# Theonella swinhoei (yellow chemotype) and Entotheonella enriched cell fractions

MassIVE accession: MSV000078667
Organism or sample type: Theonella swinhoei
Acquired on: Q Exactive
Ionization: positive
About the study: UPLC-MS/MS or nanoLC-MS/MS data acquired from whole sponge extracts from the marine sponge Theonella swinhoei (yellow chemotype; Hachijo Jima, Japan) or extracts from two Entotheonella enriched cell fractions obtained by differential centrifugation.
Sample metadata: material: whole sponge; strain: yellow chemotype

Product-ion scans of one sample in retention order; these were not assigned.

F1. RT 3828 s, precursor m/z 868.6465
175.133 <1.00>
157.122 <0.45>
233.175 <0.37>
227.200 <0.23>
184.073 <0.22>
149.023 <0.18>
531.242 <0.17>
159.138 <0.12>
130.159 <0.11>
255.231 <0.10>
559.233 <0.10>
133.086 <0.10>
593.276 <0.09>
176.136 <0.09>
853.588 <0.09>
737.501 <0.08>
307.263 <0.08>
299.061 <0.08>
251.185 <0.07>
225.043 <0.07>
291.216 <0.07>
679.463 <0.07>
515.243 <0.06>
591.257 <0.06>
173.117 <0.06>
592.266 <0.06>
533.251 <0.06>
121.102 <0.05>

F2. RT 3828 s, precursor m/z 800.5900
167.034 <1.00>
184.073 <0.24>
175.133 <0.20>
168.037 <0.13>
433.181 <0.12>
271.078 <0.07>
233.174 <0.07>
415.175 <0.04>
434.185 <0.04>

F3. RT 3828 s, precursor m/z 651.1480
354.336 <1.00>
175.133 <0.67>
649.464 <0.51>
276.268 <0.43>
233.175 <0.27>
157.122 <0.26>
343.055 <0.19>
355.341 <0.18>
469.195 <0.12>
277.274 <0.11>
281.247 <0.11>
443.299 <0.10>
149.023 <0.09>
294.279 <0.08>
287.072 <0.08>
442.293 <0.08>
227.200 <0.06>
159.138 <0.06>
176.136 <0.06>
259.242 <0.05>
291.216 <0.05>
147.117 <0.05>
264.268 <0.05>
634.610 <0.05>
262.253 <0.05>
260.238 <0.05>
348.179 <0.05>
354.373 <0.04>

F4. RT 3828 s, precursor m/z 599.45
175.133 <1.00>
325.273 <0.54>
157.122 <0.53>
233.174 <0.40>
327.289 <0.27>
149.023 <0.27>
311.258 <0.15>
326.277 <0.13>
313.273 <0.11>
176.136 <0.11>
339.289 <0.10>
505.335 <0.09>
447.293 <0.09>
159.138 <0.09>
291.216 <0.08>
389.250 <0.08>
563.381 <0.07>
251.184 <0.07>
328.292 <0.07>
255.232 <0.07>
133.086 <0.06>
367.268 <0.06>
135.117 <0.06>
137.107 <0.06>
309.226 <0.06>
299.061 <0.06>
158.126 <0.05>
149.133 <0.05>

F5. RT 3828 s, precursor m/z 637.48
175.133 <1.00>
233.174 <0.46>
157.122 <0.41>
620.597 <0.39>
149.023 <0.29>
505.335 <0.19>
447.293 <0.18>
621.600 <0.18>
389.251 <0.18>
271.078 <0.15>
621.420 <0.15>
294.279 <0.15>
563.378 <0.13>
280.263 <0.12>
291.216 <0.10>
159.138 <0.10>
176.136 <0.09>
264.268 <0.09>
367.268 <0.08>
171.102 <0.08>
234.178 <0.07>
309.228 <0.07>
326.340 <0.06>
331.209 <0.06>
262.253 <0.06>
350.340 <0.06>
251.185 <0.06>
173.118 <0.06>

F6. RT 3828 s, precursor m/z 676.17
175.133 <1.00>
233.174 <0.44>
157.122 <0.39>
149.023 <0.15>
291.214 <0.10>
176.136 <0.09>
159.138 <0.08>
505.333 <0.08>
563.381 <0.07>
447.291 <0.07>
309.227 <0.07>
439.149 <0.06>
227.200 <0.06>
660.630 <0.06>
367.268 <0.06>
173.117 <0.06>
621.418 <0.05>
565.290 <0.05>
353.315 <0.05>
284.293 <0.05>
234.179 <0.05>
158.126 <0.04>
251.184 <0.04>
621.342 <0.04>
389.248 <0.04>
278.284 <0.04>
495.210 <0.03>
425.310 <0.03>

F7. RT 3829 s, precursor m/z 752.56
175.133 <1.00>
233.174 <0.46>
227.201 <0.45>
157.122 <0.38>
299.061 <0.30>
285.009 <0.25>
355.070 <0.21>
359.028 <0.20>
225.042 <0.16>
291.216 <0.13>
176.136 <0.10>
159.138 <0.10>
251.185 <0.09>
286.009 <0.09>
300.062 <0.09>
367.268 <0.08>
360.028 <0.08>
239.095 <0.07>
287.006 <0.07>
301.059 <0.07>
356.070 <0.07>
361.027 <0.07>
223.063 <0.07>
309.227 <0.06>
425.311 <0.06>
234.178 <0.06>
184.074 <0.06>
173.117 <0.06>

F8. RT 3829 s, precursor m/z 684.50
296.294 <1.00>
278.284 <0.53>
175.133 <0.44>
314.305 <0.37>
149.023 <0.24>
297.299 <0.20>
666.640 <0.20>
157.122 <0.20>
233.175 <0.20>
648.628 <0.19>
279.262 <0.15>
266.283 <0.14>
359.028 <0.12>
446.382 <0.10>
649.629 <0.09>
667.640 <0.08>
497.274 <0.07>
279.290 <0.07>
496.269 <0.06>
285.008 <0.06>
315.308 <0.06>
370.367 <0.05>
360.029 <0.05>
679.456 <0.05>
460.363 <0.05>
284.293 <0.05>
355.070 <0.05>
225.042 <0.05>

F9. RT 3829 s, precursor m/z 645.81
441.291 <1.00>
347.177 <0.52>
591.397 <0.30>
291.114 <0.19>
385.229 <0.18>
147.117 <0.13>
175.133 <0.09>
189.164 <0.07>
403.239 <0.07>
423.208 <0.05>
233.174 <0.04>
329.167 <0.04>
442.295 <0.04>
157.122 <0.04>
235.052 <0.03>

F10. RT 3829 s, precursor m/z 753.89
175.133 <1.00>
233.174 <0.54>
157.122 <0.48>
227.200 <0.44>
563.378 <0.19>
679.460 <0.17>
621.415 <0.16>
505.335 <0.15>
447.296 <0.14>
299.062 <0.14>
291.216 <0.12>
389.250 <0.12>
285.009 <0.12>
737.503 <0.11>
176.136 <0.10>
234.178 <0.09>
359.029 <0.09>
225.043 <0.09>
309.228 <0.08>
367.269 <0.08>
159.138 <0.08>
228.203 <0.07>
173.118 <0.07>
355.071 <0.07>
425.310 <0.04>
251.185 <0.04>
300.062 <0.04>
409.347 <0.04>

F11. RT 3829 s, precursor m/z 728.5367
197.081 <1.00>
175.133 <0.28>
233.175 <0.14>
198.084 <0.12>
157.122 <0.10>
163.148 <0.05>
181.086 <0.05>
237.111 <0.05>
167.034 <0.05>
177.164 <0.05>
161.132 <0.05>
175.148 <0.05>
151.075 <0.04>
299.061 <0.04>
169.086 <0.04>
203.180 <0.04>
231.100 <0.04>
340.356 <0.04>
154.063 <0.04>
291.216 <0.03>
184.074 <0.03>
219.102 <0.03>
563.378 <0.03>

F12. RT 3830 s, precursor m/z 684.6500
296.294 <1.00>
278.284 <0.55>
314.305 <0.34>
175.133 <0.33>
149.023 <0.24>
297.298 <0.21>
648.629 <0.20>
666.639 <0.17>
233.174 <0.16>
157.122 <0.15>
279.267 <0.13>
266.284 <0.12>
667.643 <0.11>
649.633 <0.10>
359.027 <0.08>
279.289 <0.07>
315.308 <0.07>
446.384 <0.07>
284.294 <0.05>
497.273 <0.05>
460.362 <0.05>
291.216 <0.05>
496.269 <0.04>
176.136 <0.04>
630.615 <0.04>
280.270 <0.04>
370.366 <0.03>
225.042 <0.03>

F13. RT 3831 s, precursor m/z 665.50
495.266 <1.00>
496.269 <0.50>
439.203 <0.41>
175.133 <0.23>
440.207 <0.16>
551.328 <0.16>
383.140 <0.12>
497.273 <0.11>
233.175 <0.11>
157.122 <0.10>
552.331 <0.10>
359.028 <0.09>
227.201 <0.06>
361.273 <0.05>
327.077 <0.04>
384.143 <0.03>

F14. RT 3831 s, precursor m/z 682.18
495.266 <1.00>
296.294 <0.50>
496.269 <0.43>
551.328 <0.40>
278.284 <0.28>
439.203 <0.25>
175.133 <0.23>
552.332 <0.20>
314.305 <0.20>
666.639 <0.14>
233.174 <0.12>
648.628 <0.12>
497.272 <0.09>
279.267 <0.09>
157.122 <0.08>
440.206 <0.08>
607.391 <0.07>
679.461 <0.07>
266.284 <0.06>
383.138 <0.06>
553.335 <0.06>
608.395 <0.05>
282.280 <0.05>
381.138 <0.05>
680.461 <0.04>
563.376 <0.03>
446.383 <0.03>
359.028 <0.03>

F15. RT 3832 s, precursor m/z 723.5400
579.360 <1.00>
453.219 <0.86>
175.133 <0.80>
705.500 <0.59>
327.078 <0.56>
580.363 <0.54>
706.504 <0.38>
233.174 <0.37>
454.222 <0.32>
157.122 <0.31>
495.266 <0.31>
184.074 <0.12>
581.367 <0.12>
707.509 <0.12>
551.328 <0.12>
328.081 <0.12>
496.268 <0.10>
312.326 <0.09>
482.421 <0.09>
227.201 <0.09>
291.215 <0.09>
176.136 <0.09>
455.225 <0.07>
563.376 <0.07>
505.334 <0.07>
621.416 <0.07>
159.138 <0.07>
439.203 <0.07>

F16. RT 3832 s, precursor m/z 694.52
175.133 <1.00>
233.175 <0.47>
157.122 <0.40>
149.023 <0.36>
157.086 <0.13>
176.136 <0.10>
367.269 <0.10>
159.138 <0.10>
227.201 <0.10>
291.217 <0.09>
284.295 <0.09>
309.228 <0.07>
251.184 <0.07>
234.177 <0.06>
268.100 <0.05>
173.118 <0.05>
447.292 <0.05>
215.164 <0.05>
505.332 <0.04>
255.231 <0.04>
167.034 <0.04>
692.618 <0.04>
563.374 <0.04>
425.311 <0.04>
413.267 <0.04>
621.420 <0.04>
158.126 <0.04>
679.460 <0.04>

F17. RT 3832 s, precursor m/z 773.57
175.133 <1.00>
233.175 <0.49>
184.073 <0.48>
413.266 <0.21>
383.204 <0.20>
291.216 <0.14>
299.062 <0.12>
176.136 <0.11>
505.336 <0.09>
679.461 <0.08>
225.043 <0.08>
737.501 <0.07>
367.267 <0.07>
355.068 <0.07>
359.029 <0.07>
309.226 <0.07>
285.009 <0.07>
234.178 <0.07>
563.378 <0.07>
414.270 <0.07>
621.418 <0.06>
447.291 <0.06>
215.164 <0.06>
251.185 <0.06>
389.250 <0.06>
173.117 <0.06>
301.140 <0.05>
384.207 <0.04>

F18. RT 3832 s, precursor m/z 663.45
495.266 <1.00>
439.203 <0.39>
496.269 <0.36>
551.329 <0.16>
175.133 <0.14>
440.206 <0.12>
383.141 <0.08>
552.332 <0.07>
233.174 <0.06>
157.122 <0.06>
497.273 <0.06>
227.200 <0.04>

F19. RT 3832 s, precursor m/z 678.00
495.266 <1.00>
551.329 <0.50>
175.133 <0.31>
439.202 <0.15>
233.175 <0.13>
157.122 <0.12>
607.391 <0.10>
660.630 <0.04>
176.136 <0.03>
278.284 <0.03>
149.023 <0.03>

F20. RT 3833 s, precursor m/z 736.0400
184.073 <1.00>
175.133 <0.59>
227.200 <0.36>
233.175 <0.26>
157.122 <0.23>
719.515 <0.18>
593.376 <0.15>
453.219 <0.15>
255.231 <0.12>
579.361 <0.12>
720.519 <0.10>
327.078 <0.10>
495.266 <0.10>
679.460 <0.09>
447.292 <0.08>
185.077 <0.08>
563.375 <0.08>
621.420 <0.07>
291.216 <0.07>
505.334 <0.06>
594.383 <0.06>
176.136 <0.06>
159.138 <0.06>
467.233 <0.06>
551.327 <0.05>
228.204 <0.05>
454.222 <0.05>
580.362 <0.05>

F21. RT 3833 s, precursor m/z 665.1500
495.266 <1.00>
439.203 <0.44>
496.269 <0.42>
175.133 <0.17>
440.207 <0.16>
551.329 <0.15>
383.140 <0.10>
497.272 <0.09>
552.332 <0.07>
233.174 <0.07>
157.122 <0.06>
227.201 <0.04>
359.028 <0.04>
441.209 <0.03>
384.144 <0.03>

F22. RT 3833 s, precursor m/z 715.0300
175.133 <1.00>
233.174 <0.44>
157.122 <0.42>
227.200 <0.29>
225.091 <0.28>
149.023 <0.22>
187.075 <0.12>
317.189 <0.12>
251.106 <0.11>
176.136 <0.09>
291.215 <0.09>
159.138 <0.09>
679.461 <0.08>
367.268 <0.08>
227.107 <0.07>
149.133 <0.07>
225.042 <0.07>
234.178 <0.07>
173.117 <0.06>
237.127 <0.06>
161.132 <0.05>
159.117 <0.05>
309.227 <0.05>
563.378 <0.05>
389.248 <0.05>
447.294 <0.05>
299.062 <0.05>
251.185 <0.05>

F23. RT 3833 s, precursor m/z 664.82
495.266 <1.00>
496.269 <0.45>
439.203 <0.41>
551.328 <0.18>
175.133 <0.15>
440.206 <0.15>
552.333 <0.09>
383.140 <0.09>
497.272 <0.09>
157.122 <0.07>
233.174 <0.06>
227.201 <0.04>
359.027 <0.03>
327.078 <0.03>

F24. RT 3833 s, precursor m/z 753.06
175.133 <1.00>
233.174 <0.52>
157.122 <0.41>
227.200 <0.33>
299.062 <0.14>
291.216 <0.12>
176.136 <0.12>
159.138 <0.11>
309.227 <0.10>
639.485 <0.10>
285.009 <0.09>
225.042 <0.09>
359.028 <0.08>
367.268 <0.08>
251.185 <0.08>
505.334 <0.08>
215.164 <0.07>
563.374 <0.07>
447.290 <0.07>
355.069 <0.07>
234.178 <0.06>
389.249 <0.06>
737.504 <0.06>
679.455 <0.06>
228.204 <0.06>
173.117 <0.05>
184.073 <0.03>
300.061 <0.03>

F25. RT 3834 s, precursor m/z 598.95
175.133 <1.00>
157.122 <0.45>
233.175 <0.41>
325.273 <0.26>
149.023 <0.25>
327.288 <0.20>
176.136 <0.10>
159.138 <0.09>
339.288 <0.07>
255.231 <0.07>
291.216 <0.07>
311.258 <0.07>
505.332 <0.07>
133.086 <0.06>
367.268 <0.06>
313.273 <0.06>
326.275 <0.05>
563.376 <0.05>
173.117 <0.05>
234.177 <0.05>
251.185 <0.05>
135.117 <0.05>
447.290 <0.05>
309.227 <0.04>
299.060 <0.04>
158.126 <0.04>
193.144 <0.04>
349.257 <0.04>

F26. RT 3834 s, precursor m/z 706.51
327.078 <1.00>
453.219 <0.89>
495.266 <0.55>
579.359 <0.54>
454.222 <0.34>
580.363 <0.27>
496.269 <0.22>
175.133 <0.21>
328.081 <0.19>
439.203 <0.16>
551.328 <0.16>
227.200 <0.12>
184.073 <0.10>
706.503 <0.10>
233.174 <0.08>
157.122 <0.08>
552.331 <0.07>
581.367 <0.07>
353.317 <0.06>
455.225 <0.06>
440.206 <0.05>
149.023 <0.04>
497.272 <0.04>
383.141 <0.03>
329.083 <0.03>

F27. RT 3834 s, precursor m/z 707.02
327.078 <1.00>
453.219 <0.87>
579.359 <0.56>
495.265 <0.54>
454.222 <0.35>
580.363 <0.27>
175.133 <0.25>
328.081 <0.24>
496.269 <0.22>
705.502 <0.17>
551.329 <0.17>
439.203 <0.17>
227.200 <0.16>
157.122 <0.12>
184.073 <0.11>
233.175 <0.10>
552.332 <0.09>
581.368 <0.08>
353.316 <0.06>
455.226 <0.06>
440.206 <0.06>
497.272 <0.05>
149.023 <0.04>
329.083 <0.03>

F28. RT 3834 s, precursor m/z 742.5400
197.081 <1.00>
175.133 <0.47>
299.062 <0.28>
233.175 <0.20>
157.122 <0.16>
184.073 <0.15>
359.028 <0.15>
285.009 <0.14>
225.043 <0.09>
355.069 <0.09>
300.063 <0.08>
181.086 <0.07>
360.028 <0.06>
154.062 <0.06>
239.093 <0.06>
231.102 <0.06>
237.112 <0.06>
169.086 <0.05>
291.216 <0.05>
413.266 <0.05>
679.461 <0.05>
227.200 <0.05>
167.055 <0.05>
344.975 <0.05>
161.132 <0.05>
176.137 <0.05>
219.102 <0.05>
163.148 <0.05>

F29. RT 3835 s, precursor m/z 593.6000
310.310 <1.00>
311.313 <0.25>
309.326 <0.24>
327.337 <0.10>
285.009 <0.08>
299.061 <0.07>
175.133 <0.07>
355.070 <0.04>
157.122 <0.03>

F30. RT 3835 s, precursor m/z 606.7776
175.133 <1.00>
157.122 <0.45>
233.175 <0.35>
265.962 <0.13>
217.105 <0.13>
133.086 <0.12>
176.136 <0.09>
149.023 <0.08>
505.335 <0.07>
159.138 <0.07>
251.185 <0.07>
225.043 <0.06>
193.143 <0.04>
367.269 <0.03>
173.117 <0.03>
291.216 <0.03>
234.178 <0.03>

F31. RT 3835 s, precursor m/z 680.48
495.266 <1.00>
551.328 <0.45>
496.269 <0.36>
439.203 <0.21>
552.332 <0.20>
175.133 <0.11>
607.391 <0.10>
440.205 <0.06>
233.174 <0.06>
497.273 <0.05>
608.395 <0.04>
381.137 <0.04>
157.122 <0.04>

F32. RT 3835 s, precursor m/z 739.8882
175.133 <1.00>
299.062 <0.61>
233.175 <0.50>
157.122 <0.35>
359.028 <0.27>
737.502 <0.26>
344.976 <0.15>
167.055 <0.14>
225.043 <0.13>
239.095 <0.12>
291.217 <0.12>
447.292 <0.11>
300.062 <0.11>
621.420 <0.11>
563.377 <0.11>
679.457 <0.10>
176.136 <0.10>
285.010 <0.09>
159.138 <0.09>
505.335 <0.09>
227.200 <0.09>
234.178 <0.07>
367.269 <0.07>
389.251 <0.06>
495.266 <0.06>
173.117 <0.06>
251.185 <0.06>
309.227 <0.06>

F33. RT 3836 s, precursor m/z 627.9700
227.201 <1.00>
149.023 <0.98>
175.133 <0.85>
233.175 <0.38>
157.122 <0.38>
228.204 <0.15>
167.034 <0.11>
176.136 <0.11>
159.138 <0.08>
291.216 <0.08>
150.027 <0.07>
563.375 <0.07>
505.334 <0.06>
621.420 <0.06>
299.061 <0.06>
367.268 <0.06>
133.086 <0.06>
355.070 <0.06>
341.304 <0.06>
234.178 <0.06>
285.009 <0.05>
447.291 <0.05>
158.126 <0.03>
593.548 <0.03>

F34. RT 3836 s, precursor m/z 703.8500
453.219 <1.00>
495.266 <0.94>
327.078 <0.89>
579.360 <0.71>
551.329 <0.32>
439.203 <0.23>
175.133 <0.19>
312.326 <0.09>
233.175 <0.09>
157.122 <0.07>
607.396 <0.06>
149.023 <0.05>
353.316 <0.05>
496.269 <0.03>
383.140 <0.03>

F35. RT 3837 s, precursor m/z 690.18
175.133 <1.00>
233.175 <0.39>
157.122 <0.37>
227.200 <0.31>
313.273 <0.29>
341.305 <0.29>
149.023 <0.22>
159.138 <0.11>
291.215 <0.11>
176.137 <0.10>
314.276 <0.09>
255.232 <0.08>
647.458 <0.08>
505.332 <0.08>
342.307 <0.08>
579.534 <0.07>
679.462 <0.07>
234.178 <0.06>
621.417 <0.06>
447.292 <0.06>
173.117 <0.05>
495.267 <0.05>
184.074 <0.05>
251.185 <0.03>
239.238 <0.03>
580.539 <0.03>

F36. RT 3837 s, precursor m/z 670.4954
175.133 <1.00>
227.200 <0.59>
149.023 <0.49>
233.175 <0.44>
296.295 <0.40>
157.122 <0.40>
278.284 <0.28>
313.274 <0.24>
282.279 <0.21>
314.306 <0.21>
341.305 <0.20>
295.261 <0.20>
285.009 <0.17>
299.062 <0.16>
355.072 <0.15>
650.640 <0.13>
297.299 <0.13>
294.278 <0.13>
359.027 <0.12>
343.054 <0.12>
291.217 <0.12>
300.290 <0.11>
176.136 <0.11>
159.138 <0.11>
361.025 <0.10>
469.197 <0.10>
563.375 <0.10>
360.028 <0.10>

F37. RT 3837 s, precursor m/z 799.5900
167.034 <1.00>
175.133 <0.20>
184.073 <0.18>
168.038 <0.11>
233.175 <0.09>
505.334 <0.04>
737.496 <0.03>

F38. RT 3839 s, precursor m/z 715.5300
175.133 <1.00>
233.175 <0.43>
157.122 <0.35>
227.201 <0.31>
225.091 <0.22>
149.023 <0.16>
251.106 <0.15>
187.076 <0.15>
621.414 <0.10>
159.138 <0.09>
291.216 <0.09>
367.269 <0.08>
183.081 <0.08>
176.136 <0.08>
227.107 <0.07>
317.190 <0.07>
679.456 <0.07>
149.133 <0.07>
447.291 <0.07>
299.061 <0.06>
251.184 <0.06>
309.228 <0.06>
234.178 <0.06>
563.375 <0.06>
159.117 <0.06>
173.118 <0.06>
389.248 <0.05>
505.340 <0.05>

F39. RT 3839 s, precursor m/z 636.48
175.133 <1.00>
233.175 <0.51>
157.122 <0.46>
354.336 <0.24>
149.023 <0.22>
295.263 <0.11>
620.596 <0.10>
176.136 <0.10>
264.268 <0.10>
291.214 <0.09>
133.086 <0.09>
367.268 <0.09>
159.137 <0.09>
326.340 <0.08>
309.226 <0.07>
234.178 <0.07>
227.200 <0.07>
251.185 <0.06>
225.042 <0.06>
239.095 <0.05>
231.159 <0.05>
171.102 <0.05>
199.169 <0.05>
563.377 <0.05>
173.117 <0.04>
621.418 <0.04>
349.258 <0.04>

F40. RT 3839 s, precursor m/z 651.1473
649.465 <1.00>
443.298 <0.19>
442.295 <0.18>
343.055 <0.17>
348.180 <0.11>
469.196 <0.09>
593.403 <0.09>
349.183 <0.08>
175.133 <0.07>
347.177 <0.06>
648.462 <0.06>
294.279 <0.06>
441.292 <0.05>
292.117 <0.05>
147.117 <0.05>
386.233 <0.04>
291.114 <0.04>
354.336 <0.04>
233.174 <0.04>
157.122 <0.04>
387.236 <0.04>
344.058 <0.03>
470.199 <0.03>

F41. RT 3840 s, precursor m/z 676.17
175.133 <1.00>
233.175 <0.44>
157.122 <0.40>
353.316 <0.35>
657.630 <0.28>
658.633 <0.19>
629.597 <0.14>
495.213 <0.13>
439.150 <0.12>
565.290 <0.12>
149.024 <0.12>
325.285 <0.11>
159.138 <0.11>
176.136 <0.10>
612.575 <0.09>
227.200 <0.09>
291.214 <0.09>
630.602 <0.08>
309.226 <0.07>
563.375 <0.07>
255.232 <0.07>
251.185 <0.07>
354.319 <0.07>
621.348 <0.07>
447.292 <0.07>
505.333 <0.06>
383.085 <0.06>
225.043 <0.06>

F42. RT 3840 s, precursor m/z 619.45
175.133 <1.00>
157.122 <0.45>
233.174 <0.42>
227.200 <0.19>
149.023 <0.11>
280.263 <0.10>
176.136 <0.10>
447.292 <0.09>
133.086 <0.08>
159.138 <0.08>
505.332 <0.08>
291.216 <0.07>
563.373 <0.07>
173.117 <0.07>
309.226 <0.07>
251.185 <0.07>
617.559 <0.07>
215.164 <0.06>
389.249 <0.04>
234.177 <0.04>
367.268 <0.04>
340.356 <0.03>
229.141 <0.03>
225.043 <0.03>
364.355 <0.03>

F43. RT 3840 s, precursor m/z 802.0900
413.266 <1.00>
184.073 <0.44>
301.141 <0.29>
167.034 <0.21>
175.133 <0.15>
414.270 <0.12>
233.175 <0.07>
168.037 <0.06>
189.016 <0.05>
171.005 <0.03>

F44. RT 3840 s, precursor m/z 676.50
175.133 <1.00>
157.122 <0.45>
233.174 <0.40>
353.316 <0.25>
657.632 <0.23>
439.148 <0.17>
565.291 <0.13>
621.341 <0.13>
495.212 <0.12>
658.630 <0.12>
149.024 <0.11>
176.137 <0.10>
159.138 <0.10>
629.597 <0.08>
367.267 <0.08>
383.087 <0.07>
325.284 <0.07>
612.572 <0.07>
496.215 <0.06>
251.185 <0.06>
284.295 <0.06>
563.377 <0.06>
505.333 <0.06>
509.231 <0.05>
630.602 <0.05>
440.151 <0.05>
291.217 <0.05>
173.117 <0.05>

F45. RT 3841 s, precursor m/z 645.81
441.291 <1.00>
347.177 <0.51>
591.396 <0.30>
385.229 <0.18>
291.114 <0.18>
147.117 <0.11>
189.164 <0.08>
403.239 <0.08>
329.166 <0.04>
535.331 <0.04>
479.271 <0.04>
423.207 <0.03>

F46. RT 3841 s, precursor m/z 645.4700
441.291 <1.00>
347.177 <0.51>
591.396 <0.28>
291.114 <0.20>
385.229 <0.17>
147.117 <0.12>
189.164 <0.08>
403.240 <0.06>
423.209 <0.04>
329.166 <0.04>
535.331 <0.04>
235.052 <0.03>
479.270 <0.03>

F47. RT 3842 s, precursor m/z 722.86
175.133 <1.00>
579.360 <0.80>
453.219 <0.79>
495.266 <0.74>
233.175 <0.52>
327.078 <0.52>
157.122 <0.48>
705.500 <0.45>
580.363 <0.40>
184.073 <0.37>
454.222 <0.31>
551.329 <0.30>
706.503 <0.26>
496.268 <0.20>
328.081 <0.18>
439.204 <0.15>
159.138 <0.13>
679.461 <0.12>
176.136 <0.12>
291.213 <0.10>
552.331 <0.10>
227.200 <0.10>
581.365 <0.09>
309.227 <0.09>
367.269 <0.08>
647.460 <0.08>
707.507 <0.08>
447.292 <0.07>

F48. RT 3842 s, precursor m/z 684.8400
175.133 <1.00>
296.295 <0.87>
359.028 <0.54>
278.284 <0.53>
149.023 <0.49>
233.175 <0.47>
157.122 <0.41>
314.305 <0.33>
285.009 <0.30>
446.384 <0.26>
497.272 <0.25>
355.070 <0.23>
648.628 <0.22>
225.043 <0.22>
666.639 <0.21>
383.135 <0.19>
297.298 <0.18>
299.062 <0.17>
360.029 <0.17>
496.270 <0.15>
310.310 <0.15>
282.278 <0.14>
279.263 <0.13>
553.336 <0.12>
667.644 <0.12>
223.064 <0.11>
327.074 <0.11>
266.284 <0.11>

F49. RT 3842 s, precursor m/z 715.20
175.133 <1.00>
233.175 <0.47>
227.200 <0.42>
157.122 <0.41>
225.091 <0.31>
149.023 <0.19>
251.106 <0.14>
621.418 <0.13>
187.075 <0.12>
563.377 <0.12>
176.137 <0.11>
679.459 <0.11>
447.293 <0.11>
291.216 <0.11>
505.333 <0.10>
159.138 <0.10>
149.133 <0.09>
227.107 <0.08>
183.080 <0.08>
309.227 <0.07>
389.250 <0.07>
161.133 <0.06>
173.117 <0.06>
234.177 <0.06>
299.061 <0.06>
225.043 <0.06>
367.268 <0.06>
251.185 <0.05>

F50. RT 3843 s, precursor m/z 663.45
495.266 <1.00>
439.203 <0.39>
496.269 <0.37>
551.328 <0.16>
440.206 <0.12>
175.133 <0.09>
383.140 <0.08>
552.332 <0.07>
497.272 <0.05>
157.122 <0.04>
233.174 <0.04>

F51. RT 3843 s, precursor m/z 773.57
175.133 <1.00>
233.175 <0.50>
184.073 <0.40>
383.205 <0.17>
299.062 <0.14>
413.265 <0.12>
176.137 <0.11>
225.043 <0.11>
291.216 <0.10>
355.070 <0.10>
679.458 <0.10>
359.029 <0.09>
285.009 <0.09>
563.376 <0.09>
505.334 <0.08>
447.293 <0.08>
234.178 <0.08>
621.419 <0.07>
309.226 <0.07>
367.267 <0.07>
251.186 <0.06>
737.500 <0.06>
227.200 <0.05>
173.117 <0.05>
239.095 <0.05>
389.249 <0.05>
215.164 <0.04>
301.140 <0.04>
